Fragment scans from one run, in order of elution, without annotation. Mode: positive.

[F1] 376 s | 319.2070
81.0480  13; 95.0661  8; 109.1127  10; 111.0820  22; 121.0800  8; 135.0934  8; 149.0216  9; 149.0278  14; 149.0929  8; 149.1048  49; 149.1144  11; 150.1176  9; 163.1040  8; 164.1136  8; 183.1562  8; 186.1264  8; 191.0716  8; 191.1027  10; 194.0233  14; 209.0444  57; 209.0568  17; 209.1134  8; 219.0287  23; 233.1774  10; 236.9977  8; 245.1660  12; 251.0770  16; 255.1717  13; 259.1717  17; 263.0774  10; 274.1247  9; 278.2112  7; 279.0974  12; 301.2300  100; 302.2222  7; 319.2090  39

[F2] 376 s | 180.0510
56.9684  4; 84.9607  4; 91.0516  4; 95.0901  4; 95.9704  4; 98.9617  16; 98.9656  6; 101.0423  12; 107.0482  4; 115.0494  4; 119.0915  17; 122.0779  7; 125.0975  5; 127.0554  15; 128.0443  9; 129.0739  6; 139.0473  9; 139.0577  4; 140.0482  21; 140.0602  5; 141.0556  5; 146.0618  4; 151.0518  17; 151.0591  4; 152.0590  78; 152.0663  100; 153.0662  36; 153.0791  8; 154.0680  4; 165.0660  4; 166.0708  22; 166.0802  23; 175.9280  4; 178.0666  34

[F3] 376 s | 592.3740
128.1486  45; 145.1130  50; 193.1520  100; 213.1504  36; 218.1237  35; 251.1831  38; 252.0613  54; 291.1872  32; 297.1003  32; 300.0948  35; 304.7565  64; 312.6818  34; 323.1494  43; 369.2793  37; 379.2958  30; 387.0789  38; 397.2974  53; 408.1992  35; 419.2531  44; 431.1934  34; 435.2113  56; 435.2484  61; 441.0663  31; 467.1115  35; 492.3908  34; 495.0758  31; 501.2590  44; 504.2934  56; 504.7214  67; 520.8940  30; 547.3902  46; 558.4180  46; 575.1730  55; 575.2803  39; 576.2742  51; 576.2897  34

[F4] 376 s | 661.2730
148.0750  11; 166.0870  52; 174.0930  7; 271.1449  100; 272.1479  5; 273.1194  3; 289.1555  18; 315.1334  28; 329.1485  6; 331.1253  16; 331.1361  15; 341.1153  6; 342.1145  5; 347.1653  5; 447.1733  8; 448.1752  11; 448.2042  6; 449.1870  6; 449.2090  6; 462.2027  4; 464.1771  12; 465.1819  6; 466.1945  5; 476.1773  4; 506.2015  16; 538.2216  11; 569.2460  10; 570.2403  4; 585.2670  3; 587.2499  13; 588.2583  10; 611.2418  12; 612.2569  7; 628.2665  4; 629.2651  31; 630.2674  17

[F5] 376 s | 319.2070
91.0526  9; 91.0583  14; 95.0625  18; 107.0627  9; 107.0859  7; 111.0803  13; 120.0790  9; 123.0950  13; 130.0714  8; 134.1053  21; 137.1080  8; 147.0861  11; 149.0283  9; 149.1111  61; 150.0992  9; 161.0932  7; 161.1409  7; 163.1282  8; 165.0662  8; 171.1191  9; 189.0551  9; 201.0489  13; 204.0837  8; 209.0484  100; 210.0515  17; 211.1227  10; 220.1410  9; 231.0884  7; 238.1244  10; 245.1636  10; 259.1679  19; 263.1807  7; 301.2169  15; 301.2318  45; 302.2267  16; 319.2095  36

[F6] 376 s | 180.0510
91.0534  5; 91.0644  4; 97.0675  4; 97.1068  6; 98.9614  8; 118.0740  9; 121.0762  4; 122.0661  3; 128.0506  5; 133.0807  3; 140.0465  5; 151.0503  4; 151.0605  12; 152.0618  100; 153.0637  8; 153.0707  12; 154.0648  5; 165.0759  5; 166.0620  4; 166.0716  11; 178.0671  4

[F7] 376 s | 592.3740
83.0829  28; 110.0598  24; 172.0667  37; 178.0889  43; 273.1837  48; 292.2073  24; 341.1095  29; 368.6538  27; 406.2845  33; 411.2395  27; 414.3593  24; 422.7156  23; 429.1102  28; 438.3272  25; 459.2335  28; 469.2941  28; 476.1295  100; 480.1436  26; 488.1836  29; 490.2519  26; 505.0397  34; 511.1794  43; 514.7499  30; 517.3294  42; 517.8095  26; 533.2650  34; 547.1810  23; 549.2353  24; 574.3619  24; 575.3307  28

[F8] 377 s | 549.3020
86.0989  30; 114.0939  11; 114.0991  16; 115.9671  10; 165.0874  12; 184.0718  43; 195.0552  21; 224.0984  11; 226.0876  12; 265.1062  11; 270.0900  10; 275.0999  12; 282.1923  11; 292.1794  11; 295.1186  19; 303.0880  11; 318.2638  13; 326.1328  24; 375.1207  10; 405.0572  16; 414.3153  10; 433.1475  11; 466.6976  11; 472.1644  10; 474.2267  11; 477.1309  10; 489.2743  13; 490.2728  11; 492.3499  15; 503.2294  10; 506.3594  18; 527.9285  18; 531.2914  29; 532.2101  14; 535.0726  10; 549.3000  100

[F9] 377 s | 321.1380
91.0527  25; 92.0665  18; 108.0852  14; 114.0897  10; 120.0799  11; 122.0623  11; 124.0836  12; 137.0598  16; 141.0347  10; 149.1029  11; 150.1019  12; 158.0972  10; 161.0644  27; 169.1020  18; 176.0073  14; 177.0843  10; 177.1071  23; 182.0778  12; 187.1177  23; 193.1553  19; 195.0717  10; 205.0832  18; 209.1712  12; 212.1206  15; 236.2068  16; 263.1289  26; 264.1373  22; 265.0734  12; 275.2604  11; 281.1097  12; 281.1172  35; 292.1970  13; 303.1613  22; 303.2452  100; 303.2594  21; 307.0481  11

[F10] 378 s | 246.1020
105.0676  11; 122.0629  14; 123.1117  12; 124.0900  14; 125.0021  14; 131.0844  16; 132.0591  14; 148.0921  13; 148.1132  31; 149.1281  16; 160.1091  18; 160.1161  23; 161.1139  22; 161.1321  15; 174.1345  15; 175.1474  12; 177.0645  30; 190.1029  10; 191.0747  17; 191.0857  14; 202.0754  14; 202.1557  19; 202.1707  15; 203.0892  14; 203.1671  17; 204.0937  13; 205.0840  13; 216.0889  43; 217.0984  27; 217.1848  20; 219.1017  13; 230.1015  42; 231.1059  100; 231.1159  53; 232.1093  17; 244.1111  18

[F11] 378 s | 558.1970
114.0904  83; 123.0329  31; 139.1127  34; 141.0993  28; 147.0796  36; 149.0242  55; 155.1279  29; 162.1182  33; 178.1347  31; 209.1640  33; 245.1707  45; 245.1895  46; 256.1083  37; 298.7625  38; 318.1722  34; 327.1733  31; 339.2158  47; 342.2584  28; 344.2663  41; 353.2902  100; 355.1182  34; 363.2106  38; 386.3139  50; 421.1397  32; 425.0027  28; 435.0062  43; 467.2928  48; 471.1248  28; 472.3662  58; 473.2469  42; 480.0599  29; 500.3674  28; 515.2617  39; 517.2230  35; 518.7834  30; 540.3553  33

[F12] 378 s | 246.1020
103.0538  13; 105.0720  19; 110.1046  18; 124.0806  17; 124.0890  31; 127.0379  17; 145.1013  12; 148.0834  17; 148.0961  13; 149.0964  16; 149.1271  14; 159.1179  17; 160.1129  27; 161.1230  20; 162.0945  14; 174.1296  15; 174.1400  17; 175.1332  21; 177.0601  13; 188.1388  18; 189.1376  14; 189.1572  19; 190.0621  12; 190.0680  28; 190.0791  14; 191.0767  22; 202.1623  15; 203.0760  14; 203.1555  12; 205.0969  14; 216.0893  25; 217.0840  23; 230.1014  19; 231.1090  100; 232.1142  34; 246.1003  18

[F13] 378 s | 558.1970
110.1026  28; 114.0872  58; 114.0942  55; 114.1008  100; 155.1317  29; 175.1046  38; 184.0771  30; 196.1668  42; 202.1367  32; 207.0895  49; 210.1557  28; 211.1129  31; 219.1776  29; 221.1582  44; 294.1877  30; 296.2448  39; 309.2491  39; 317.0454  33; 331.2248  34; 348.9474  51; 369.2038  36; 390.9673  30; 394.1662  33; 397.2908  39; 409.9131  32; 441.2259  31; 445.7065  31; 458.8781  39; 466.3824  33; 472.3747  53; 481.3072  52; 494.1539  46; 498.2671  40; 498.9191  36; 501.1367  46; 540.3063  50

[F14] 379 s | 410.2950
73.0406  22; 92.0649  26; 97.0442  23; 126.1279  41; 136.0817  45; 138.0331  23; 164.1332  27; 167.1059  21; 207.1300  35; 211.0573  36; 211.0694  83; 213.1511  29; 217.0925  26; 223.1004  33; 224.2035  39; 225.2108  25; 240.1327  21; 251.0935  54; 251.1051  26; 268.2151  39; 268.2330  45; 310.2428  22; 333.1779  48; 333.1886  27; 335.2188  32; 346.0807  24; 351.1927  29; 367.2183  38; 369.1938  100; 369.2078  38; 370.1970  42; 375.3158  33; 392.2468  80; 392.3186  68; 392.3383  26; 393.2515  53

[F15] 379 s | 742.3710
280.1370  2; 326.1758  2; 363.1286  5; 389.1690  2; 396.2191  3; 397.2361  5; 409.6842  3; 410.3109  4; 428.2403  3; 454.2190  4; 455.2410  3; 470.1758  6; 500.1217  4; 516.3104  2; 546.2739  3; 546.3044  4; 578.1736  3; 601.7397  2; 603.3139  9; 620.2936  3; 627.3242  2; 651.1661  2; 668.3510  9; 672.3557  3; 679.0516  2; 700.3787  2; 710.3189  8; 710.3582  59; 711.3535  22; 711.3838  4; 724.2360  2; 724.3166  5; 724.4461  2; 725.3292  6; 725.3596  3; 742.3799  100

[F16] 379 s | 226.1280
86.0133  3; 89.0227  12; 95.0834  4; 98.9639  4; 110.0965  3; 121.0100  8; 131.0223  5; 135.0137  7; 155.0522  3; 157.1027  3; 168.0872  5; 170.0944  5; 170.1051  3; 171.1092  5; 182.0963  3; 183.1018  9; 183.1127  8; 184.1091  14; 184.1213  7; 185.0313  4; 185.1175  5; 196.1132  100; 197.1169  16; 198.1296  9; 198.1831  3; 208.1707  6; 210.1300  9; 210.1365  4; 211.0914  5; 211.1058  3; 211.1295  5; 211.1394  12; 212.1365  3; 212.1450  4; 224.1483  4

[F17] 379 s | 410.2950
78.9924  20; 112.1155  25; 114.0923  20; 121.0705  20; 126.1319  35; 159.0892  24; 168.1386  35; 169.1484  18; 211.0634  20; 211.0766  21; 221.1571  24; 224.2080  35; 237.1540  22; 251.0628  22; 251.0893  20; 251.0994  35; 266.1411  19; 268.2164  20; 268.2290  48; 268.2394  51; 270.0356  26; 292.2437  23; 302.2317  40; 310.2474  43; 313.0076  19; 316.1722  23; 318.2586  25; 333.1754  34; 350.2102  24; 363.3005  19; 369.1931  100; 369.2114  27; 374.2835  24; 392.2302  25; 392.2541  34; 392.3132  38

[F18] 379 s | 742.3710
163.1501  3; 217.0845  3; 267.0703  3; 396.2300  5; 397.2502  3; 414.1272  2; 421.2065  4; 422.2047  6; 428.2667  3; 454.2351  8; 466.1519  2; 486.2411  2; 539.1634  4; 545.3892  3; 546.2908  4; 588.2912  4; 590.1790  3; 601.2468  3; 603.3064  3; 632.2401  3; 638.1542  2; 638.7140  3; 662.1248  3; 668.3557  14; 669.3607  3; 676.2205  2; 679.4380  3; 692.3369  3; 700.1434  2; 705.4164  4; 710.3592  72; 711.3635  39; 742.3815  100

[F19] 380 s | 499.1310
194.0255  6; 206.0275  6; 256.0671  4; 261.0522  45; 276.1150  4; 282.0786  32; 294.0687  14; 294.0894  11; 295.0838  13; 296.0417  6; 301.0396  4; 307.0402  3; 320.1269  5; 328.0677  17; 329.0820  4; 340.0668  5; 350.1364  10; 397.1037  11; 397.1267  5; 398.1028  4; 411.0652  4; 430.0844  100; 431.0867  38; 443.0936  32; 444.0885  6; 453.1744  13; 482.3434  3

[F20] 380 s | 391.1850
77.0431  41; 81.0712  53; 93.0735  45; 107.0509  38; 117.0788  47; 123.0954  64; 149.0219  76; 149.0311  100; 152.0255  47; 161.9869  57; 180.1397  51; 183.1188  66; 195.1033  59; 207.0652  47; 207.1047  53; 216.1352  47; 227.0506  99; 247.0889  39; 257.0461  53; 268.9819  41; 282.0674  47; 291.1328  55; 291.1746  38; 300.2173  64; 309.2366  49; 310.2441  59; 327.0961  49; 333.1623  58; 334.1649  49; 339.1987  39; 343.3290  59; 350.1508  50; 373.2088  79; 373.3073  50; 374.1165  39; 374.2445  67

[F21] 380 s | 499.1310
137.0657  17; 161.1032  16; 174.1277  8; 206.0288  18; 261.0527  81; 282.0796  51; 283.0778  15; 287.0399  11; 294.0793  69; 295.0795  13; 320.1317  25; 327.0577  8; 328.0681  29; 333.1037  9; 335.0772  8; 340.0803  9; 341.1498  10; 355.0868  7; 361.2422  19; 371.1168  7; 379.1278  20; 385.1010  8; 390.1288  8; 396.1322  28; 397.1044  10; 412.1302  15; 430.0817  100; 430.1007  69; 431.0885  34; 431.1063  8; 443.0836  31; 443.0995  28; 444.1034  10; 453.1644  28; 454.2498  10; 481.2747  9

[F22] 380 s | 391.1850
90.0433  39; 91.0536  29; 95.0248  30; 114.0925  37; 123.0426  45; 145.1018  31; 149.0223  76; 149.0963  30; 156.1596  29; 188.0706  39; 207.0590  34; 210.1478  29; 223.1040  30; 226.0955  34; 233.1173  36; 248.1608  33; 252.1553  65; 253.1293  33; 254.1190  33; 291.2048  35; 292.2246  37; 303.1529  51; 303.1680  33; 309.1622  42; 310.2430  100; 316.1111  29; 321.1595  31; 333.1736  33; 347.1941  48; 350.1502  33; 350.1627  32; 369.1960  39; 373.1201  29; 373.1983  60; 373.2248  55; 373.2770  39

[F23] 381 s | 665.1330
207.0767  4; 229.0495  21; 395.0783  6; 539.1174  100; 540.1227  22; 647.2138  3

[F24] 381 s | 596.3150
133.0829  33; 133.0928  22; 165.0602  100; 191.1023  9; 197.0605  8; 209.0788  23; 225.0568  11; 227.1759  9; 243.2070  9; 279.1090  10; 331.7514  9; 359.7775  10; 372.2663  13; 395.2917  21; 396.2673  15; 403.3284  9; 406.3159  11; 409.3007  12; 410.9892  9; 414.1121  9; 421.0593  11; 446.3323  9; 447.6729  12; 460.3481  11; 467.3426  12; 486.3062  9; 488.3829  17; 489.2540  14; 490.7784  11; 516.4062  13; 524.3857  12; 527.8202  23; 552.4246  10; 578.2896  12; 579.1848  9; 579.4504  10

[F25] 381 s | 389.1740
121.0386  4; 123.0438  4; 149.0235  100; 178.0994  7; 189.0586  5; 205.0921  3; 207.0612  23; 207.0711  22; 207.0780  8; 215.0747  4; 233.1357  4; 297.0395  32; 305.1244  4; 329.1801  4; 345.2061  5; 349.1700  3; 355.0872  18; 361.0425  4; 389.1688  5

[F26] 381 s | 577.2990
56.0686  4; 149.0259  71; 188.1008  4; 207.0665  100; 208.0753  10; 210.1159  4; 274.1710  4; 291.1270  4; 297.0529  4; 306.0781  6; 352.9800  5; 353.0005  9; 355.0820  10; 355.1357  5; 356.3200  4; 363.0723  8; 363.1011  4; 376.1708  8; 382.1773  4; 401.2926  5; 411.0401  75; 412.0472  10; 413.3011  4; 419.1442  6; 479.2509  4; 510.0608  5; 517.3186  9; 542.7617  9; 547.2695  7; 560.2723  5; 560.3243  9; 568.8630  4; 569.8140  9

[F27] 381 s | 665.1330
229.0485  28; 230.0494  3; 539.1168  100; 540.1232  26

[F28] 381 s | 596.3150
89.0601  13; 133.0847  22; 133.0924  21; 162.0812  14; 165.0556  100; 166.0567  21; 190.1348  16; 219.1821  16; 237.1173  14; 267.1423  13; 298.1387  14; 316.0525  15; 319.1511  13; 324.7677  13; 341.2524  30; 350.2365  22; 362.0546  17; 374.1462  17; 390.2452  15; 399.1520  14; 404.9649  16; 411.1114  14; 429.7155  15; 434.2303  17; 459.1796  14; 468.8824  18; 469.1220  14; 471.0536  13; 495.0612  21; 510.3903  17; 534.3486  21; 578.2650  15; 578.3454  17; 587.9400  20

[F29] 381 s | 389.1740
121.0333  3; 149.0235  100; 207.0674  47; 297.0383  22; 329.1756  3; 355.0856  10

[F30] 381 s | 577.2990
149.0248  80; 150.0273  4; 197.0278  4; 207.0662  100; 208.0751  7; 215.0578  4; 255.0627  3; 267.0965  3; 281.0272  4; 297.0399  10; 297.1348  3; 353.0020  12; 355.0802  27; 355.1035  5; 356.0846  3; 363.1107  6; 402.1683  4; 411.0398  93; 412.0470  12; 412.0610  6; 437.2514  5; 478.1726  4; 486.0915  3; 517.3273  3; 559.0599  4

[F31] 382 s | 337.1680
91.0559  17; 109.0682  10; 114.0661  17; 117.0723  14; 119.0862  16; 129.0726  10; 145.0708  10; 149.0930  12; 149.1340  18; 151.0404  29; 163.0754  12; 164.1255  14; 177.0890  10; 183.0874  15; 187.1122  16; 192.0692  12; 194.1228  12; 201.1574  11; 203.1037  16; 203.1140  30; 219.0686  12; 221.1180  63; 222.0656  11; 236.1331  13; 237.1500  21; 249.8868  12; 253.0860  12; 261.1472  17; 269.0782  18; 279.1589  100; 281.0476  10; 291.1830  10; 292.1278  11; 292.1543  12; 292.2103  11; 307.0868  11

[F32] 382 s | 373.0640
98.0727  5; 114.0985  4; 120.0824  10; 131.0846  6; 149.0262  100; 150.0227  6; 160.0855  8; 166.0588  4; 183.1219  8; 188.1063  5; 196.1793  6; 204.9811  6; 204.9951  11; 207.0671  14; 207.0782  5; 208.0948  5; 214.0900  4; 230.1275  5; 232.0427  5; 245.0838  5; 247.1092  6; 255.0765  5; 262.1425  4; 274.1303  11; 278.1955  4; 278.2446  4; 290.1606  9; 297.0353  19; 313.1742  6; 314.0894  5; 314.1728  9; 315.1292  7; 333.1784  11; 355.2802  7; 357.2638  5; 358.0660  6

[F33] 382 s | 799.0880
149.0190  5; 149.0246  14; 157.1030  6; 207.0677  100; 208.0686  16; 254.1326  4; 426.0210  4; 427.0111  24; 441.3380  3; 445.0295  3; 452.1472  3; 467.1761  4; 476.6652  5; 480.3145  3; 575.0162  4; 581.6671  5; 633.0872  4; 641.2092  3; 676.7269  3; 678.9653  4; 714.1094  3; 732.3647  4; 737.3243  3; 740.0475  3; 763.5392  5; 764.3511  6; 764.3785  3; 769.0810  7; 778.5708  4; 781.0681  11; 781.0955  32; 783.1456  4; 799.0974  54

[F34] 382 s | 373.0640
81.0678  18; 95.0842  15; 120.0906  26; 121.1064  26; 123.0901  24; 135.1218  18; 148.1219  24; 149.0220  100; 149.0312  58; 150.0360  23; 176.0898  27; 179.1300  16; 188.9874  24; 189.1388  20; 191.0392  16; 195.1346  39; 196.1468  54; 203.1510  14; 204.9818  41; 207.0730  15; 211.0589  16; 231.0867  23; 233.1572  14; 236.1460  15; 245.1527  23; 253.0926  30; 258.1758  20; 292.1307  14; 297.1931  20; 311.2513  15; 313.1749  42; 338.2317  14; 356.1067  25; 356.1742  28; 356.1906  39; 358.1271  26

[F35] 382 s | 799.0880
149.0258  30; 158.0786  8; 207.0641  100; 207.0763  23; 208.0683  14; 293.1858  6; 322.2007  6; 393.0696  7; 406.2346  15; 417.1556  6; 427.0208  12; 456.2872  7; 480.3340  10; 531.2762  6; 575.2130  9; 576.2762  6; 611.1016  11; 636.9479  6; 669.6840  7; 683.3184  7; 697.1174  6; 717.8644  9; 753.3513  8; 754.3406  9; 755.2001  6; 760.1319  8; 762.5703  7; 764.3711  8; 766.1301  9; 769.3562  10; 778.5761  8; 778.7518  11; 781.0837  47; 782.0701  8; 782.3488  6; 799.0767  29

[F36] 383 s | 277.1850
65.0440  18; 77.0380  23; 79.0553  40; 81.0682  18; 91.0504  26; 91.0582  44; 91.0623  21; 93.0712  100; 95.0833  20; 97.0730  12; 105.0667  22; 105.0746  43; 107.0818  32; 107.0889  40; 109.1012  16; 119.0850  24; 121.1047  13; 133.1005  15; 135.1146  19; 143.0854  12; 147.0632  15; 148.1175  12; 161.0986  17; 163.1619  17; 165.1257  16; 174.1324  20; 190.1341  20; 201.0461  48; 201.0558  12; 201.1680  18; 235.1024  16; 236.1411  15; 241.1907  12; 245.0562  13; 260.2071  13; 261.1249  12

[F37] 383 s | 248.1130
115.0568  3; 149.0892  3; 189.0896  5; 205.1002  6; 218.0981  100; 219.0966  7; 219.1084  10; 232.1110  8; 232.1210  5; 233.1204  72; 234.1107  5; 234.1228  21

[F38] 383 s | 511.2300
135.0803  37; 165.0639  31; 196.1313  24; 210.1537  52; 221.1545  24; 228.0468  30; 229.0612  25; 233.1082  37; 234.1105  30; 248.2201  29; 255.9899  57; 267.1206  43; 286.1914  27; 297.1581  26; 322.2563  24; 323.2617  25; 326.1735  30; 330.1432  30; 333.1410  25; 338.2122  26; 367.1404  27; 367.1562  29; 368.9777  37; 370.9779  37; 375.2730  28; 395.0588  80; 397.7409  29; 461.3411  40; 467.2479  27; 469.7357  30; 475.2379  26; 479.2100  35; 494.2589  58; 494.2997  100; 495.1561  29; 502.2295  26

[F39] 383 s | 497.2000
140.1523  57; 149.0213  34; 150.0943  100; 150.1025  35; 183.1290  49; 196.1688  35; 201.1991  43; 202.0983  53; 223.1470  34; 226.0502  44; 254.0611  36; 255.1217  41; 268.0592  35; 269.0606  38; 275.0463  37; 287.1758  39; 313.1263  35; 335.1867  49; 352.2739  37; 353.0008  58; 361.1655  33; 363.1261  68; 363.1411  65; 379.1730  39; 393.1429  39; 395.3394  45; 405.1353  83; 405.1534  67; 410.2048  57; 417.2664  35; 417.3145  35; 436.3190  42; 439.2183  35; 454.2183  34; 457.3666  81; 497.2051  59

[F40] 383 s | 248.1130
81.0708  3; 109.1085  3; 149.0366  3; 159.1220  5; 191.0783  4; 205.0937  6; 218.0984  100; 219.1000  12; 232.1089  11; 232.1158  4; 233.1152  28; 233.1257  59; 234.1223  5

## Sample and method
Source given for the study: cover crops
Preparation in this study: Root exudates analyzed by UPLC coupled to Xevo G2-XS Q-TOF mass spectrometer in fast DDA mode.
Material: root exudate
Study: CoverCrop RootExudates LCMS/MS DDA
Accession: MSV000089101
